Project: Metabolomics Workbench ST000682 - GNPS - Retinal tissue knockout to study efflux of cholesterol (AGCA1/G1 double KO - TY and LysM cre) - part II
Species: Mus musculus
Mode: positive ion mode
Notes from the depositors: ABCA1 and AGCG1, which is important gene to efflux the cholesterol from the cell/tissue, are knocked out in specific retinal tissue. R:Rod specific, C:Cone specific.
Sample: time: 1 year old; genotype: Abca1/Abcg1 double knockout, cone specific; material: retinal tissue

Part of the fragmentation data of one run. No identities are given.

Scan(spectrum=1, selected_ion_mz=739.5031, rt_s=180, mzs=[739.496, 662.430, 662.400, 662.238, 608.465, 591.429, 564.453, 564.427, 547.415, 545.390, 545.276, 473.251, 435.173, 381.305, 379.110, 309.277, 229.006, 219.175], intensities=[999, 36, 57, 55, 397, 40, 165, 52, 74, 36, 120, 69, 368, 36, 78, 588, 70, 41])

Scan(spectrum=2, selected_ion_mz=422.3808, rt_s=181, mzs=[411.350, 411.316, 411.289, 411.202, 405.359, 284.297, 284.242, 266.263, 195.138, 195.123, 191.115, 151.097, 144.143, 133.082, 133.067, 127.113, 125.104, 59.058], intensities=[35, 77, 53, 106, 93, 999, 59, 28, 16, 126, 24, 32, 14, 50, 54, 62, 26, 47])

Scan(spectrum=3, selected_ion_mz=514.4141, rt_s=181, mzs=[479.374, 422.382, 422.329, 422.247, 411.357, 411.304, 405.379, 405.351, 284.320, 284.296, 266.258, 247.137, 227.087, 195.124, 171.028, 133.060, 125.024, 59.064], intensities=[146, 228, 195, 46, 75, 156, 67, 134, 93, 999, 108, 87, 89, 153, 72, 64, 154, 99])

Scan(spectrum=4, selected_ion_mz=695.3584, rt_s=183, mzs=[695.368, 654.406, 654.335, 637.307, 618.383, 589.330, 581.243, 580.541, 569.397, 569.230, 553.256, 531.276, 525.179, 417.268, 393.088, 337.020, 59.063], intensities=[268, 10, 198, 999, 86, 153, 391, 63, 10, 24, 84, 43, 82, 15, 24, 13, 35])

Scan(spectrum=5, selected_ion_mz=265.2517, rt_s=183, mzs=[247.247, 182.123, 149.023, 121.032], intensities=[41, 106, 999, 58])

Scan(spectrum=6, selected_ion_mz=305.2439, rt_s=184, mzs=[283.274, 283.254, 283.218, 283.150, 283.112, 273.253, 273.230, 273.192, 273.166, 265.262, 265.249, 241.109, 163.142, 161.136, 149.135, 149.022, 135.115, 121.105], intensities=[150, 262, 299, 187, 150, 747, 294, 147, 999, 344, 326, 207, 166, 141, 176, 501, 284, 195])

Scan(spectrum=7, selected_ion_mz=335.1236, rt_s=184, mzs=[305.306, 305.246, 305.145, 283.272, 283.118, 273.261, 273.173, 273.109, 265.255, 265.246, 265.179, 247.243, 205.092, 203.174, 163.154, 151.031, 149.129, 149.020], intensities=[87, 749, 109, 358, 253, 807, 999, 165, 183, 122, 163, 197, 143, 107, 144, 185, 137, 367])

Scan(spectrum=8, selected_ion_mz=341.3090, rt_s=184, mzs=[335.313, 335.208, 335.124, 305.249, 305.161, 283.254, 283.214, 283.193, 273.261, 273.163, 265.258, 247.242, 177.159, 163.146, 149.030, 149.021, 85.067, 59.063], intensities=[93, 104, 999, 221, 210, 149, 192, 107, 105, 259, 186, 279, 67, 202, 167, 75, 70, 614])

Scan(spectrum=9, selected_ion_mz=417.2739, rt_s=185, mzs=[417.272, 354.253, 345.310, 345.233, 345.202, 345.160, 341.307, 341.150, 341.105, 337.240, 337.229, 335.128, 328.083, 327.289, 305.256, 271.271, 253.255, 211.106], intensities=[578, 269, 175, 85, 49, 77, 159, 57, 136, 56, 150, 264, 167, 999, 84, 64, 205, 57])

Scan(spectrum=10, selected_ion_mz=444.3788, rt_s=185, mzs=[417.385, 417.341, 417.270, 417.213, 399.325, 381.308, 354.255, 345.299, 345.226, 341.249, 341.153, 341.097, 337.230, 335.127, 328.219, 327.290, 253.253, 59.062], intensities=[90, 130, 999, 110, 103, 72, 143, 242, 141, 118, 68, 127, 169, 257, 169, 773, 300, 400])

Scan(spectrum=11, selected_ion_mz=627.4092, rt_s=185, mzs=[579.296, 579.193, 444.389, 444.285, 444.258, 417.270, 354.340, 346.241, 345.297, 345.218, 335.126, 328.219, 327.291, 327.222, 305.244, 301.142, 219.173, 59.062], intensities=[102, 13, 37, 24, 15, 136, 17, 16, 21, 19, 33, 30, 82, 14, 14, 999, 97, 30])

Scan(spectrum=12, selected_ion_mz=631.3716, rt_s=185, mzs=[631.375, 627.556, 627.515, 627.488, 627.458, 627.420, 579.418, 579.351, 579.292, 427.330, 417.273, 337.224, 335.122, 328.223, 327.294, 301.141, 219.173, 59.063], intensities=[188, 24, 28, 28, 53, 121, 26, 23, 56, 30, 112, 44, 25, 25, 65, 999, 195, 77])

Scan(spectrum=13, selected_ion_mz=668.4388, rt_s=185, mzs=[631.529, 631.512, 631.465, 631.379, 627.513, 627.433, 579.367, 579.287, 579.273, 444.277, 444.261, 417.324, 417.274, 417.233, 327.277, 301.142, 219.176, 59.063], intensities=[27, 27, 76, 467, 41, 365, 60, 73, 45, 53, 27, 53, 150, 31, 29, 999, 209, 45])

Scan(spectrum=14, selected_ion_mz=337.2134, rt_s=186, mzs=[327.290, 327.237, 327.132, 327.077, 281.179, 281.168, 279.164, 279.146, 254.146, 253.249, 250.996, 207.096, 206.085, 174.994, 151.029, 150.026, 149.023, 59.062], intensities=[629, 17, 30, 112, 24, 25, 31, 15, 10, 15, 16, 33, 13, 22, 125, 90, 290, 999])

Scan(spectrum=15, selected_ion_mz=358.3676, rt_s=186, mzs=[358.367, 341.298, 341.102, 337.265, 337.247, 337.213, 327.290, 327.093, 327.075, 292.982, 281.149, 279.096, 274.977, 271.267, 207.093, 151.028, 150.027, 149.021], intensities=[464, 75, 240, 38, 38, 135, 999, 66, 103, 43, 56, 37, 32, 64, 70, 116, 87, 156])

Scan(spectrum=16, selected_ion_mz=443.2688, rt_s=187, mzs=[443.269, 414.429, 414.304, 414.269, 412.457, 383.249, 377.339, 367.283, 359.248, 347.307, 347.290, 345.232, 341.239, 328.292, 327.221, 323.225, 309.212, 275.259], intensities=[259, 25, 21, 199, 30, 72, 20, 999, 25, 19, 30, 51, 117, 24, 129, 32, 40, 29])

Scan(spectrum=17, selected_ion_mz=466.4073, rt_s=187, mzs=[449.393, 449.275, 443.330, 443.272, 414.272, 412.460, 406.237, 401.259, 383.252, 377.340, 367.281, 359.249, 347.291, 345.230, 342.239, 341.236, 327.221, 323.230], intensities=[25, 24, 90, 418, 199, 36, 29, 44, 123, 32, 999, 103, 68, 137, 35, 308, 309, 49])

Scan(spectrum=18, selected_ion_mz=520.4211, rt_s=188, mzs=[476.381, 466.357, 449.388, 443.329, 443.268, 414.319, 414.274, 412.449, 406.231, 401.278, 383.252, 367.281, 359.245, 345.237, 342.242, 341.236, 327.221, 309.276], intensities=[85, 59, 74, 70, 321, 49, 230, 90, 63, 50, 109, 999, 68, 194, 71, 290, 298, 89])

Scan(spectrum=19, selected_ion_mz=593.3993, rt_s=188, mzs=[520.421, 520.374, 520.326, 476.379, 475.314, 449.384, 443.270, 419.237, 414.269, 383.245, 367.280, 363.175, 359.238, 345.229, 341.238, 327.222, 309.278, 307.107], intensities=[94, 288, 71, 138, 90, 110, 438, 146, 239, 71, 999, 236, 77, 100, 290, 224, 166, 94])

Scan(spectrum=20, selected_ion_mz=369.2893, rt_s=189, mzs=[369.288, 351.308, 351.215, 333.299, 301.140, 277.272], intensities=[727, 999, 12, 21, 274, 14])

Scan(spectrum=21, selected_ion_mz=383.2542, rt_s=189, mzs=[383.254, 369.381, 369.288, 369.222, 369.188, 359.247, 351.307, 342.238, 341.236, 333.280, 323.223, 301.141, 277.268], intensities=[349, 13, 999, 18, 17, 70, 873, 11, 300, 16, 62, 204, 16])

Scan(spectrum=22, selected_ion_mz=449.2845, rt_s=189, mzs=[449.280, 414.315, 407.268, 389.263, 383.330, 383.256, 383.203, 369.288, 368.123, 367.282, 361.276, 359.249, 351.306, 341.237, 323.228, 301.139, 104.994, 59.063], intensities=[52, 20, 19, 33, 369, 469, 36, 999, 21, 222, 33, 162, 807, 506, 57, 179, 42, 352])

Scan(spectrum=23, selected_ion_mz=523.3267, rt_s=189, mzs=[523.331, 449.344, 449.287, 403.286, 389.285, 389.262, 383.332, 383.310, 383.255, 369.289, 367.282, 361.276, 359.247, 351.310, 341.235, 323.222, 315.227, 301.144], intensities=[684, 468, 174, 50, 50, 32, 336, 80, 657, 999, 507, 66, 170, 823, 540, 41, 68, 203])

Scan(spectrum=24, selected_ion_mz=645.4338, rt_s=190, mzs=[602.358, 597.402, 580.383, 384.189, 367.280, 301.140, 219.175, 166.024], intensities=[999, 119, 16, 39, 11, 87, 116, 23])

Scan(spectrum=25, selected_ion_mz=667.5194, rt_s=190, mzs=[667.516, 645.468, 645.424, 607.488, 602.357, 597.400, 580.374, 384.187, 383.245, 367.281, 359.247, 345.231, 341.236, 327.220, 323.223, 309.211, 301.141, 219.173], intensities=[999, 33, 19, 124, 800, 88, 14, 19, 36, 13, 21, 41, 93, 105, 26, 28, 108, 39])

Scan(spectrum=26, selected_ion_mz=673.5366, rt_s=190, mzs=[673.534, 667.519, 667.385, 645.456, 607.495, 602.357, 597.401, 389.263, 383.250, 367.280, 359.246, 345.231, 341.234, 329.242, 327.221, 323.227, 309.213, 301.141], intensities=[539, 999, 10, 28, 70, 449, 56, 44, 34, 167, 36, 54, 124, 855, 154, 12, 14, 32])

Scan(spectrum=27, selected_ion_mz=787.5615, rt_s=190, mzs=[787.559, 727.539, 719.561, 673.532, 667.519, 653.504, 602.357, 443.268, 401.257, 383.246, 329.241, 327.218], intensities=[209, 66, 999, 24, 29, 10, 13, 171, 13, 15, 16, 23])

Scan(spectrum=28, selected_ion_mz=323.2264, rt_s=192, mzs=[323.223, 302.308, 302.147, 302.102, 301.190, 271.166, 253.246, 253.169, 253.146, 253.100, 249.179, 211.102, 205.024, 191.075, 169.050, 163.039, 149.023, 56.972], intensities=[410, 306, 999, 14, 37, 26, 47, 30, 51, 13, 13, 15, 19, 37, 14, 14, 400, 20])

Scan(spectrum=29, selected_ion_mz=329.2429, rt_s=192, mzs=[329.243, 323.303, 323.276, 323.227, 323.184, 323.103, 305.284, 302.308, 302.144, 259.130, 243.127, 205.007, 197.083, 176.986, 174.994, 149.022, 98.985, 59.064], intensities=[999, 21, 14, 190, 16, 25, 12, 98, 521, 18, 14, 16, 13, 20, 24, 92, 16, 15])

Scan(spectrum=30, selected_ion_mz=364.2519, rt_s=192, mzs=[359.249, 355.249, 347.308, 341.237, 329.298, 329.243, 329.199, 329.160, 328.299, 327.297, 323.227, 302.306, 302.146, 273.263, 255.258, 254.255, 253.250, 149.022], intensities=[303, 26, 301, 999, 423, 771, 67, 42, 22, 26, 175, 56, 229, 25, 83, 27, 27, 32])

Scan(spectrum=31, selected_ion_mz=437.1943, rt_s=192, mzs=[437.196, 413.453, 413.324, 413.267, 413.192, 391.318, 391.286, 359.252, 350.301, 341.237, 329.305, 329.290, 329.242, 301.138, 279.161, 189.012, 167.036, 149.023], intensities=[411, 12, 32, 999, 17, 14, 95, 22, 11, 58, 18, 16, 36, 66, 22, 10, 20, 102])

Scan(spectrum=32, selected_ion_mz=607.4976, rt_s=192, mzs=[607.497, 437.369, 437.327, 437.288, 437.192, 413.461, 413.323, 413.266, 413.186, 391.286, 359.245, 347.303, 341.238, 329.243, 323.229, 301.141, 279.161, 149.023], intensities=[224, 26, 53, 18, 712, 19, 30, 999, 18, 113, 86, 33, 230, 65, 56, 102, 21, 32])

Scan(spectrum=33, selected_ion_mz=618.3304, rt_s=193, mzs=[618.332, 616.370, 607.499, 607.448, 607.417, 607.366, 437.324, 437.194, 413.268, 391.288, 359.247, 341.237, 329.242, 323.227, 301.140], intensities=[999, 7, 64, 7, 17, 66, 12, 102, 145, 12, 23, 76, 14, 8, 22])

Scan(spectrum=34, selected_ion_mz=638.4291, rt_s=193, mzs=[638.430, 618.331, 607.493, 607.396, 437.195, 413.266, 341.238, 301.145, 59.063], intensities=[225, 999, 39, 31, 52, 74, 31, 12, 102])

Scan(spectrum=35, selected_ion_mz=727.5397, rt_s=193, mzs=[727.539, 667.520, 638.426, 638.309, 621.315, 618.333, 607.501, 443.269, 437.198, 413.265, 401.262, 383.248, 359.252, 345.231, 341.237, 327.222, 323.228, 309.211], intensities=[107, 999, 215, 19, 11, 545, 134, 236, 24, 23, 13, 64, 14, 26, 73, 86, 18, 25])

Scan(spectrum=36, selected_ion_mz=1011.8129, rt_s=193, mzs=[1011.814, 727.538, 667.521, 638.427, 618.332, 607.499, 443.268, 401.260, 383.250, 359.249, 345.234, 341.238, 327.223], intensities=[439, 120, 999, 67, 208, 78, 163, 15, 49, 16, 31, 57, 101])

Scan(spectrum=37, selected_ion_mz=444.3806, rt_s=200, mzs=[444.377, 409.357, 366.319, 366.270, 366.243, 366.217, 337.269, 337.208, 337.105, 313.153, 301.141, 300.190, 283.195, 279.101, 251.203, 205.090, 149.022, 59.063], intensities=[110, 18, 22, 126, 52, 39, 27, 108, 21, 18, 999, 20, 20, 81, 18, 50, 99, 214])

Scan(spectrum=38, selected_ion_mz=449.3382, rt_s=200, mzs=[449.342, 444.384, 444.259, 427.371, 366.329, 366.263, 337.206, 301.143, 59.063], intensities=[267, 20, 14, 11, 12, 55, 16, 163, 999])

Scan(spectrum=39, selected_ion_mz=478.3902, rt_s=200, mzs=[478.393, 449.339, 449.281, 444.368, 444.246, 432.355, 414.350, 407.275, 366.336, 366.258, 341.232, 337.212, 301.139, 88.113], intensities=[190, 439, 10, 31, 16, 10, 13, 11, 24, 43, 10, 28, 176, 999])

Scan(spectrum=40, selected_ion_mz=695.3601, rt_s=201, mzs=[677.294, 659.313, 654.343, 637.324, 581.278, 580.543, 525.217, 525.175, 393.087, 353.189, 59.063], intensities=[16, 765, 122, 999, 109, 38, 14, 11, 16, 22, 138])

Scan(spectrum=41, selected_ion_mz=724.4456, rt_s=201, mzs=[724.443, 695.379, 659.305, 654.345, 637.325, 581.272, 580.530, 88.113], intensities=[898, 999, 251, 32, 312, 24, 15, 85])

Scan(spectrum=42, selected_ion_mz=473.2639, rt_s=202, mzs=[473.264, 403.344, 403.247, 403.226, 403.191, 386.337, 385.330, 382.304, 382.282, 382.251, 365.316, 365.298, 333.279, 59.063], intensities=[148, 254, 16, 12, 11, 14, 999, 46, 20, 42, 13, 10, 26, 97])

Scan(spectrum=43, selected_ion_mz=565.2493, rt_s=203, mzs=[565.247, 509.185, 473.397, 473.347, 473.265, 453.122, 414.269, 413.266, 403.347, 403.235, 397.076, 385.332, 382.274, 335.183, 279.114, 271.208, 223.050, 59.063], intensities=[681, 250, 85, 93, 381, 80, 30, 28, 251, 60, 34, 999, 45, 29, 61, 44, 118, 27])

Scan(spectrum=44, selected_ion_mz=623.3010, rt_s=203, mzs=[623.300, 565.411, 565.374, 565.331, 565.248, 563.245, 509.187, 473.265, 453.118, 403.342, 397.061, 385.331, 335.180, 279.114, 271.211, 223.052, 215.138, 59.063], intensities=[999, 34, 86, 67, 666, 21, 226, 121, 92, 82, 28, 279, 25, 56, 43, 64, 24, 246])

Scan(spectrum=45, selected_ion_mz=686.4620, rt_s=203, mzs=[651.476, 623.505, 623.413, 623.303, 565.433, 565.343, 565.248, 509.180, 473.264, 453.124, 408.305, 403.344, 391.284, 385.330, 279.160, 205.086, 167.034, 149.023], intensities=[17, 26, 143, 999, 25, 23, 280, 57, 38, 18, 17, 30, 944, 84, 427, 89, 97, 424])

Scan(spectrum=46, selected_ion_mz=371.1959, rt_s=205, mzs=[371.198, 341.300, 341.269, 341.231, 341.172, 341.094, 284.295, 259.192, 247.056, 241.179, 229.139, 165.070, 147.066, 129.055, 111.044, 71.089, 59.062, 57.073], intensities=[73, 37, 96, 18, 24, 144, 999, 92, 18, 72, 72, 16, 156, 196, 33, 19, 234, 22])

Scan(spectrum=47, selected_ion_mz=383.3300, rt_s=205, mzs=[383.330, 371.316, 371.214, 371.195, 365.314, 341.300, 341.268, 341.235, 341.089, 334.280, 301.140, 284.294, 259.192, 241.180, 157.101, 147.064, 135.115, 59.063], intensities=[999, 153, 19, 68, 16, 27, 35, 37, 72, 22, 324, 382, 52, 30, 22, 46, 20, 16])

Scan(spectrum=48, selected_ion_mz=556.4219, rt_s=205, mzs=[539.421, 521.405, 383.331, 383.275, 383.242, 371.314, 371.230, 341.243, 341.182, 341.094, 334.276, 301.140, 284.295, 269.102, 251.091, 225.111, 223.094, 133.086], intensities=[45, 32, 999, 46, 32, 120, 91, 80, 26, 63, 32, 350, 237, 59, 48, 32, 29, 37])

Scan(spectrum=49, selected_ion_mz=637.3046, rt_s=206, mzs=[637.312, 581.249, 556.436, 556.363, 539.384, 521.401, 393.091, 383.332, 371.312, 371.233, 353.188, 337.024, 301.142, 284.298, 269.105, 251.095, 225.112, 165.031], intensities=[999, 91, 232, 35, 17, 18, 20, 378, 22, 44, 29, 24, 85, 55, 48, 37, 19, 21])

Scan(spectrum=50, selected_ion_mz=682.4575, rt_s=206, mzs=[682.461, 665.342, 637.437, 637.313, 581.258, 556.439, 531.274, 525.186, 393.098, 383.332, 371.222, 353.187, 337.026, 301.137, 284.295, 133.063, 119.085, 59.063], intensities=[105, 24, 39, 999, 116, 87, 20, 27, 18, 99, 19, 25, 20, 17, 15, 13, 15, 24])

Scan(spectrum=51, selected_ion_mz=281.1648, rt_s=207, mzs=[281.167, 261.106, 207.093, 206.090, 205.088, 191.071, 151.136, 151.028, 150.027, 149.023, 127.086, 123.036, 122.031, 121.029], intensities=[59, 44, 87, 33, 19, 16, 10, 673, 672, 999, 15, 30, 34, 40])

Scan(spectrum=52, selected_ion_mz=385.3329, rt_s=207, mzs=[385.335, 368.369, 368.278, 335.258, 335.202, 335.122, 281.196, 281.174, 281.161, 261.105, 211.090, 207.092, 206.085, 151.028, 150.027, 149.023, 59.067, 59.060], intensities=[601, 88, 44, 140, 63, 661, 152, 64, 126, 87, 89, 158, 125, 999, 843, 870, 81, 98])

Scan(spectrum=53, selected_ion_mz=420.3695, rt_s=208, mzs=[413.266, 403.343, 391.283, 385.330, 301.143, 279.162, 189.017, 149.023], intensities=[999, 102, 73, 189, 69, 17, 13, 69])

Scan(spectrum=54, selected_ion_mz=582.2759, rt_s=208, mzs=[582.279, 565.250, 509.187, 492.403, 492.360, 475.296, 453.129, 429.326, 429.239, 425.323, 413.268, 403.351, 391.285, 385.329, 363.176, 307.103, 301.139, 223.050], intensities=[138, 553, 135, 144, 66, 112, 50, 66, 277, 573, 999, 169, 81, 300, 110, 63, 62, 62])

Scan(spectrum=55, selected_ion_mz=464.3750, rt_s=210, mzs=[464.380, 458.409, 458.352, 458.285, 441.332, 423.381, 412.289, 395.381, 395.273, 376.333, 369.390, 369.335, 369.283, 352.339, 352.243, 352.217, 324.307, 74.097], intensities=[377, 388, 111, 208, 109, 107, 263, 180, 219, 277, 274, 293, 292, 340, 217, 122, 140, 999])

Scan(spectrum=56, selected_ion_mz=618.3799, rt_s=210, mzs=[589.482, 589.435, 589.390, 589.325, 531.278, 464.388, 458.416, 412.297, 411.181, 397.203, 395.291, 395.266, 324.326, 307.104, 263.139, 263.125, 133.065, 88.113], intensities=[57, 29, 50, 999, 899, 38, 46, 69, 56, 86, 20, 20, 21, 21, 26, 28, 23, 77])

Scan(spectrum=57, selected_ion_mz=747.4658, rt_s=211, mzs=[730.412, 674.384, 618.379, 618.305, 589.373, 589.326, 548.438, 548.296, 531.439, 531.276, 464.376, 464.360, 412.302, 411.176, 397.197, 369.374, 324.327, 263.123], intensities=[31, 30, 332, 85, 54, 999, 86, 56, 53, 802, 30, 41, 46, 75, 93, 29, 32, 45])

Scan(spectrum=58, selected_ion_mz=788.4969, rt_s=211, mzs=[747.584, 747.544, 747.489, 747.459, 618.444, 618.389, 618.341, 618.308, 589.475, 589.435, 589.324, 562.273, 548.404, 531.274, 506.192, 412.277, 369.391, 276.096], intensities=[103, 77, 79, 127, 59, 299, 134, 85, 71, 104, 999, 78, 60, 988, 81, 59, 70, 55])

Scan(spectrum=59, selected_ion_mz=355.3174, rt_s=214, mzs=[338.305, 338.226, 337.337, 199.148, 199.066, 181.793, 179.139, 163.150, 161.135, 149.025, 123.113, 121.102, 88.047, 71.090, 59.068, 59.062, 59.052, 57.073], intensities=[225, 625, 999, 173, 173, 110, 109, 156, 52, 481, 272, 45, 115, 103, 298, 454, 131, 134])

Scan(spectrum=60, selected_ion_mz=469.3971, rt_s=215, mzs=[469.402, 451.375, 411.367, 411.334, 411.277, 411.243, 409.264, 358.368, 355.296, 355.280, 341.304, 341.096, 340.365, 309.276, 298.305, 292.994, 284.182, 59.063], intensities=[228, 30, 56, 50, 149, 81, 56, 999, 38, 38, 72, 216, 48, 41, 47, 73, 65, 106])

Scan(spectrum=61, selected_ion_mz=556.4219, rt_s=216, mzs=[539.402, 521.389, 469.389, 469.326, 469.273, 411.385, 411.357, 411.267, 371.228, 358.370, 355.223, 341.096, 283.172, 269.104, 251.098, 223.096, 177.092, 133.086], intensities=[164, 140, 596, 121, 999, 78, 81, 88, 390, 731, 76, 159, 94, 116, 83, 81, 755, 146])

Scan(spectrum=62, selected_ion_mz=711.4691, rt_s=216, mzs=[711.469, 556.435, 556.365, 539.393, 539.284, 521.393, 469.398, 469.343, 469.266, 414.272, 413.271, 371.227, 358.367, 269.104, 251.093, 219.175, 177.091, 59.063], intensities=[256, 999, 74, 86, 52, 80, 96, 43, 200, 158, 106, 168, 165, 63, 59, 380, 241, 302])

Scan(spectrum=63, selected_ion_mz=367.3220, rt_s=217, mzs=[365.325, 365.258, 365.205, 365.135, 353.336, 353.311, 353.273, 353.225, 353.206, 353.104, 310.328, 310.312, 293.203, 293.191, 149.028, 89.116, 89.075, 88.113], intensities=[584, 147, 204, 128, 68, 105, 81, 51, 90, 34, 60, 107, 88, 83, 66, 347, 51, 999])

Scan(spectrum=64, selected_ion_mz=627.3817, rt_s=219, mzs=[627.384, 492.414, 492.341, 475.300, 429.412, 429.324, 429.243, 423.346, 419.242, 413.272, 383.356, 383.331, 383.306, 363.174, 307.118, 301.142, 251.049, 59.063], intensities=[235, 519, 295, 427, 55, 85, 587, 999, 204, 51, 102, 126, 60, 318, 64, 210, 83, 165])

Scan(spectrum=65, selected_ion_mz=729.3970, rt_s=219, mzs=[729.405, 627.540, 627.497, 627.438, 627.390, 627.368, 627.268, 492.414, 492.339, 475.300, 429.236, 423.348, 419.231, 383.320, 363.191, 363.175, 301.145, 59.062], intensities=[999, 130, 156, 718, 88, 268, 157, 475, 95, 292, 459, 943, 111, 110, 132, 228, 220, 134])

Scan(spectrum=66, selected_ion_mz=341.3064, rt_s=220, mzs=[341.306, 325.340, 325.323, 325.304, 325.264, 325.155, 320.282, 312.373, 312.328, 312.253, 298.310, 278.978, 256.263, 243.254, 235.168, 97.109, 95.083, 59.065], intensities=[132, 48, 56, 25, 52, 34, 40, 31, 313, 18, 999, 17, 32, 16, 38, 17, 22, 15])

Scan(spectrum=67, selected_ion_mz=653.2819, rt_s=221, mzs=[653.278, 636.325, 597.219, 541.183, 541.151, 464.417, 464.374, 464.351, 464.312, 451.437, 451.373, 451.337, 447.290, 413.267, 381.297, 329.091, 301.142, 181.026], intensities=[616, 123, 153, 39, 33, 16, 31, 17, 43, 16, 45, 26, 207, 999, 141, 15, 65, 32])

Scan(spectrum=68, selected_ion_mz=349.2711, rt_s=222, mzs=[349.273, 344.267, 344.255, 344.228, 327.288, 327.270, 327.181, 327.077, 327.006, 309.278, 261.106, 250.995, 239.232, 233.041, 174.990, 153.066, 152.061, 71.062], intensities=[999, 73, 52, 115, 450, 174, 81, 946, 91, 889, 54, 166, 249, 124, 97, 64, 75, 51])

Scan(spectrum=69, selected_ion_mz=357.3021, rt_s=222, mzs=[349.336, 349.316, 349.277, 332.276, 327.297, 327.220, 327.194, 327.081, 327.023, 326.998, 309.283, 261.121, 255.235, 251.047, 251.006, 233.043, 153.075, 152.060], intensities=[91, 106, 999, 52, 714, 102, 83, 805, 64, 51, 561, 69, 90, 67, 174, 62, 79, 52])

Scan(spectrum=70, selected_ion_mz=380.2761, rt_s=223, mzs=[357.317, 357.226, 357.179, 349.326, 349.273, 344.309, 327.290, 327.075, 327.016, 309.281, 261.127, 251.044, 239.234, 233.036, 221.220, 195.123, 149.031, 102.128], intensities=[47, 46, 50, 92, 465, 78, 233, 431, 105, 307, 54, 76, 76, 43, 47, 51, 47, 999])

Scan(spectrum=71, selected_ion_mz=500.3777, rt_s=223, mzs=[500.375, 483.386, 483.357, 483.336, 395.306, 395.175, 380.280, 380.265, 349.309, 349.273, 327.282, 327.083, 327.012, 309.281, 251.051, 195.122, 151.150, 151.027], intensities=[439, 90, 101, 157, 233, 162, 149, 154, 134, 999, 286, 670, 120, 589, 110, 282, 100, 94])

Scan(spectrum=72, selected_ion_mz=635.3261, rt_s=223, mzs=[635.329, 579.268, 523.209, 500.390, 500.363, 467.130, 395.373, 395.278, 395.177, 380.292, 380.258, 349.273, 327.295, 327.079, 309.288, 219.178, 175.137, 163.114], intensities=[999, 227, 211, 127, 70, 102, 63, 76, 57, 77, 65, 259, 95, 188, 143, 101, 72, 70])

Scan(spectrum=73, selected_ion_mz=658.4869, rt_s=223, mzs=[658.493, 635.445, 635.332, 579.295, 579.259, 523.202, 500.380, 467.154, 395.302, 395.266, 380.270, 361.102, 349.277, 327.083, 309.285, 219.171, 177.090, 163.110], intensities=[198, 58, 999, 51, 211, 159, 49, 106, 45, 53, 51, 49, 146, 76, 56, 79, 107, 72])

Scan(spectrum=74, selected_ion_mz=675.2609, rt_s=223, mzs=[675.262, 658.532, 658.491, 658.311, 635.462, 635.327, 579.269, 523.224, 523.203, 500.400, 483.366, 467.142, 361.101, 349.264, 309.267, 219.173, 177.093, 163.115], intensities=[251, 102, 474, 339, 119, 999, 211, 74, 100, 62, 64, 94, 67, 89, 60, 66, 239, 71])
